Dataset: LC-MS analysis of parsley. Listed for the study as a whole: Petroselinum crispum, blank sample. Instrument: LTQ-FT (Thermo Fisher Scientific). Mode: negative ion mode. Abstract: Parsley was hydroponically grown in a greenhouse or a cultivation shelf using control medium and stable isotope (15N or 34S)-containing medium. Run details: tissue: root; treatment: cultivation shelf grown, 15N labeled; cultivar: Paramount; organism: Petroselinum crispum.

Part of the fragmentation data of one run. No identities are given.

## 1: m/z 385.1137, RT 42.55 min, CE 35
249.163 (9)
267.089 (100)

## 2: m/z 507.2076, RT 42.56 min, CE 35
461.319 (100)
463.145 (4)
489.409 (4)

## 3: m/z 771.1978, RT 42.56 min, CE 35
307.159 (10)
494.285 (13)
680.960 (44)
683.145 (25)
684.535 (10)
727.478 (100)
751.053 (16)
752.523 (14)
753.487 (30)
757.065 (11)

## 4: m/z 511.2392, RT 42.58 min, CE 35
349.316 (4)
431.238 (10)
465.312 (100)

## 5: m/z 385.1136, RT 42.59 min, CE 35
249.160 (9)
267.099 (100)

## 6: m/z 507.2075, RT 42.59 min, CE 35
461.263 (100)
463.256 (4)
489.249 (4)

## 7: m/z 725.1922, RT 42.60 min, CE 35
269.137 (14)
431.266 (6)
545.246 (100)
546.205 (33)
563.244 (20)
564.406 (6)

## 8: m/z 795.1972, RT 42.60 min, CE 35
749.384 (3)
751.328 (100)

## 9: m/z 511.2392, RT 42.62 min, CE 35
349.308 (9)
431.210 (21)
465.352 (100)
493.335 (4)

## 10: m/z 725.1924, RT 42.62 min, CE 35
269.031 (14)
270.086 (3)
431.199 (7)
545.230 (100)
546.227 (35)
563.250 (18)
564.311 (5)

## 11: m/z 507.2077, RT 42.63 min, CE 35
331.251 (4)
461.266 (100)
463.230 (5)
489.322 (4)

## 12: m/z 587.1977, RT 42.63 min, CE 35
173.131 (12)
413.265 (57)
417.217 (3)
431.282 (100)
433.190 (12)
449.343 (24)
569.293 (4)
